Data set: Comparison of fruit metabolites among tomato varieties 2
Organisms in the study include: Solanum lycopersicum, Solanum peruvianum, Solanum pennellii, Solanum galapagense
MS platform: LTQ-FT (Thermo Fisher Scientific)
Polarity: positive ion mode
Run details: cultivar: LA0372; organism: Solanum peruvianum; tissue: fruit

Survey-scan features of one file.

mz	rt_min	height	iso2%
488.272	43.48	1.7e4	-
742.521	43.48	7.2e3	-
239.212	43.48	7.0e3	-
776.521	43.48	6.1e3	-
488.374	43.51	1.9e4	-
613.472	43.54	2.0e4	-
345.282	43.54	1.0e4	-
810.882	43.54	9.3e3	-
469.347	43.54	8.7e3	-
611.276	43.54	6.8e3	-
378.019	43.54	6.4e3	-
235.175	43.54	6.4e3	-
541.617	43.57	1.6e4	-
540.622	43.57	9.3e3	-
775.519	43.60	1.5e4	-
470.358	43.60	1.1e4	-
266.233	43.62	2.4e4	-
295.227	43.62	1.5e4	-
541.275	43.62	5.9e3	-
938.595	43.65	4.0e4	-
381.036	43.65	2.9e4	-
777.544	43.65	1.3e4	-
472.351	43.65	1.3e4	-
615.491	43.65	1.1e4	-
730.524	43.65	1.1e4	-
380.043	43.65	8.1e3	-
308.001	43.68	2.0e4	-
726.361	43.68	1.0e4	-
471.340	43.68	9.3e3	-
810.936	43.68	7.9e3	-
198.185	43.68	6.3e3	-
1123.608	43.68	5.6e3	-
1140.618	43.68	5.3e3	-
954.591	43.71	9.1e3	-
1079.623	43.74	1.9e4	-
308.001	43.77	2.2e4	-
781.540	43.77	1.2e4	-
471.348	43.83	4.3e4	-
239.212	43.83	8.5e3	-
223.425	43.86	9.1e3	-
376.022	43.86	6.2e3	-
609.309	43.89	7.5e3	-
327.272	43.92	1.3e4	-
811.401	43.92	1.1e4	-
818.915	43.92	8.7e3	-
379.044	43.92	6.3e3	-
1120.736	43.94	8.2e3	-
783.554	43.94	8.1e3	-
235.175	43.94	5.9e3	-
308.001	44.00	1.9e4	-
469.347	44.00	7.3e3	-
780.573	44.03	1.5e4	-
380.042	44.03	7.1e3	-
782.602	44.08	6.1e3	-
609.241	44.08	5.7e3	-
309.998	44.11	1.7e4	-
810.382	44.11	1.1e4	-
732.546	44.11	9.9e3	-
744.542	44.11	9.3e3	-
1101.662	44.14	7.3e3	-
783.556	44.17	1.2e4	-
717.510	44.17	9.7e3	-
609.293	44.20	2.7e4	-
470.358	44.20	1.5e4	-
780.584	44.20	9.3e3	-
743.527	44.20	9.0e3	-
1139.614	44.20	6.6e3	-
1141.664	44.23	4.2e4	-
1253.526	44.23	3.8e4	-
780.537	44.26	3.3e4	-
308.001	44.26	2.1e4	-
1103.706	44.26	1.3e4	-
716.508	44.26	1.1e4	-
540.622	44.26	6.7e3	-
239.212	44.32	4.2e3	-
782.541	44.35	2.4e4	-
1124.646	44.37	1.2e4	-
730.524	44.37	7.7e3	-
469.346	44.37	7.1e3	-
540.637	44.37	6.1e3	-
1119.692	44.37	5.4e3	-
754.542	44.40	1.3e4	-
379.043	44.40	5.4e3	-
378.020	44.40	4.4e3	-
376.023	44.43	5.9e3	-
744.544	44.45	1.1e4	-
781.524	44.45	8.9e3	-
609.240	44.48	5.6e3	-
609.296	44.51	2.4e4	-
382.030	44.51	1.6e4	-
609.309	44.53	5.6e3	-
249.206	44.56	1.8e4	-
780.572	44.56	1.3e4	-
309.998	44.59	2.5e4	-
142.098	44.59	8.8e3	-
782.620	44.59	6.1e3	-
325.321	44.62	1.8e4	-
786.497	44.62	1.6e4	-
1139.612	44.62	8.0e3	-
545.945	44.62	6.7e3	-
223.426	44.62	5.9e3	-
780.488	44.62	5.5e3	-
376.049	44.62	4.7e3	-
235.221	44.62	4.5e3	-
284.295	44.64	1.2e4	-
379.029	44.64	5.5e3	-
541.616	44.67	1.3e4	-
381.036	44.70	2.0e4	-
876.611	44.70	1.4e4	-
743.527	44.70	1.0e4	-
410.762	44.70	1.0e4	-
325.322	44.73	2.2e4	-
818.916	44.73	1.0e4	-
235.185	44.73	5.6e3	-
327.272	44.76	1.3e4	-
610.302	44.76	1.0e4	-
780.599	44.76	5.9e3	-
540.939	44.78	1.3e4	-
877.612	44.78	9.6e3	-
540.929	44.78	8.2e3	-
309.998	44.87	2.0e4	-
609.241	44.87	7.3e3	-
308.001	44.90	2.2e4	-
744.545	44.90	1.0e4	-
1123.600	44.90	6.8e3	-
810.942	44.90	5.3e3	-
781.541	44.92	1.7e4	-
811.401	44.92	1.1e4	-
756.559	44.92	7.0e3	-
236.181	44.92	6.6e3	-
1118.685	44.92	6.3e3	-
1253.541	44.95	7.1e3	-
730.519	44.95	5.3e3	-
380.028	44.98	2.5e4	-
1388.842	44.98	1.4e4	-
235.163	44.98	5.0e3	-
782.585	45.03	4.4e4	-
783.606	45.03	9.3e3	-
376.050	45.03	5.9e3	-
783.545	45.06	2.4e4	-
744.529	45.06	1.0e4	-
742.507	45.06	7.4e3	-
742.562	45.06	6.9e3	-
377.033	45.06	5.2e3	-
783.555	45.09	3.8e4	-
810.382	45.09	1.2e4	-
380.042	45.09	7.0e3	-
235.175	45.09	6.9e3	-
1140.619	45.09	5.0e3	-
279.160	45.22	2.6e4	-
782.505	45.22	9.2e3	-
780.520	45.25	1.8e4	-
382.030	45.36	1.7e4	-
785.583	45.36	1.7e4	-
610.263	45.36	1.1e4	-
469.347	45.36	8.7e3	-
818.418	45.39	1.2e4	-
611.277	45.39	4.6e3	-
1253.540	45.42	8.3e3	-
609.309	45.42	7.9e3	-
782.620	45.42	7.7e3	-
376.023	45.44	5.6e3	-
780.521	45.47	1.4e4	-
410.762	45.50	9.7e3	-
377.878	45.50	5.3e3	-
610.302	45.53	7.1e3	-
782.587	45.55	5.1e4	-
634.455	45.55	9.7e3	-
381.032	45.55	6.5e3	-
311.996	45.58	8.1e3	-
1101.659	45.58	7.1e3	-
553.598	45.66	8.6e3	-
1139.617	45.66	7.4e3	-
590.429	45.72	1.3e4	-
742.524	45.83	2.4e4	-
695.468	45.83	9.2e3	-
1126.694	45.83	7.4e3	-
237.188	45.83	7.3e3	-
545.946	45.85	7.8e3	-
610.312	45.85	4.5e3	-
546.401	45.88	1.9e4	-
470.358	45.88	1.1e4	-
782.586	45.91	4.5e4	-
784.560	45.91	1.2e4	-
811.402	45.91	9.4e3	-
611.278	45.91	5.9e3	-
780.584	45.91	5.7e3	-
744.546	45.94	1.6e4	-
810.380	45.94	7.6e3	-
541.274	45.94	5.7e3	-
541.283	46.02	2.9e4	-
540.939	46.05	1.3e4	-
502.375	46.07	1.6e4	-
1139.613	46.07	9.3e3	-
266.233	46.13	1.9e4	-
782.601	46.13	1.8e4	-
695.467	46.13	1.3e4	-
743.527	46.13	1.1e4	-
609.240	46.16	5.8e3	-
540.604	46.18	1.2e4	-
